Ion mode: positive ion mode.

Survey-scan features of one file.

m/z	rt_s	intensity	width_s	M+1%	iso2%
141.952	569	4.4e1	3	-	-
113.014	569	1.5e1	10	-	-
169.971	570	1.6e1	5	-	-
115.959	571	1.6e1	5	-	-
241.875	572	1.4e1	4	-	-
128.951	573	5.3e1	3	-	-
111.980	574	2.9e1	30	-	-
111.519	574	2.0e1	10	-	-
112.959	574	1.8e1	5	-	-
333.200	575	1.9e1	5	-	-
186.954	575	5.5e1	26	-	-
157.999	575	1.4e1	4	-	-
128.949	576	6.1e1	38	-	-
139.983	578	2.5e1	6	-	-
141.954	579	4.2e1	7	-	-
111.517	579	1.5e1	10	-	-
130.964	580	5.0e1	39	-	-
112.958	580	1.8e1	4	-	-
171.986	580	1.6e1	5	-	-
100.505	583	3.2e1	40	-	-
159.961	584	1.8e1	4	-	-
171.993	585	1.5e1	3	-	-
145.928	586	2.3e1	6	-	-
241.881	587	2.4e1	7	-	-
182.982	588	1.6e1	4	-	-
156.967	590	1.4e1	7	-	-
115.961	591	2.6e1	53	-	-
184.979	591	2.1e1	11	-	-
169.971	591	1.7e1	13	-	-
100.503	592	2.3e1	6	-	-
141.956	593	4.1e1	9	-	-
157.082	593	1.4e1	4	-	-
183.076	594	7.9e1	5	-	-
111.516	594	1.9e1	6	-	-
111.977	599	1.9e1	10	-	-
182.978	600	2.0e1	4	-	-
186.954	601	5.5e1	11	-	-
110.015	601	3.6e1	36	-	-
115.964	601	2.2e1	4	-	-
157.080	602	1.4e1	4	-	-
159.957	603	1.7e1	5	-	-
111.517	604	2.4e1	11	-	-
112.514	606	1.8e1	7	-	-
437.190	606	6.0e1	4	-	-
446.245	607	8.6e1	6	38	-
460.257	607	6.0e1	7	-	-
157.996	608	2.1e1	4	-	-
318.296	609	5.5e1	5	-	-
130.962	609	4.8e1	4	-	-
143.955	610	1.8e1	6	-	-
141.955	610	4.4e1	19	-	-
140.987	611	1.4e1	5	-	-
186.956	613	4.6e1	6	-	-
135.113	613	2.0e1	6	-	-
1032.510	615	3.0e1	7	-	-
169.974	615	1.5e1	4	-	-
241.881	616	2.0e1	6	-	-
140.994	616	1.4e1	4	-	-
695.399	617	4.2e1	4	-	-
186.953	618	4.2e1	13	-	-
660.345	618	3.9e1	4	-	-
110.015	618	3.3e1	11	-	-
191.176	618	2.0e1	3	-	-
346.288	619	6.4e1	5	28	-
135.113	619	2.4e1	4	-	-
128.950	619	4.8e1	9	-	-
112.515	619	1.4e1	8	-	-
115.965	621	2.4e1	8	-	-
366.139	621	8.6e1	4	-	-
184.980	621	2.1e1	8	-	-
615.300	621	1.4e1	7	-	-
569.232	622	4.1e1	6	-	-
1043.988	622	2.1e1	4	95	-
705.812	622	6.9e1	3	102	-
368.139	622	6.1e1	7	-	-
633.258	622	3.2e1	4	-	-
262.216	622	2.6e1	6	-	-
661.365	622	2.5e1	5	-	-
677.357	623	8.1e1	6	-	-
704.310	623	6.7e1	5	81	-
366.638	623	2.8e1	3	-	-
573.224	623	2.8e1	4	-	-
285.114	623	2.2e1	4	-	-
731.747	623	2.1e1	3	-	-
404.329	623	2.1e1	6	-	-
390.308	624	3.8e1	3	-	-
100.506	625	3.2e1	29	-	-
128.948	627	4.7e1	21	-	-
141.953	627	4.0e1	10	-	-
478.275	627	2.2e1	3	-	-
498.243	629	2.4e1	4	-	-
111.982	629	1.9e1	6	-	-
143.956	630	2.1e1	4	-	-
241.880	630	1.9e1	8	-	-
335.247	630	7.9e1	4	-	-
130.965	631	2.9e1	5	-	-
516.298	631	2.6e1	4	-	-
115.962	631	2.2e1	8	-	-
412.200	632	3.4e1	6	-	-
492.262	632	7.9e1	4	-	-
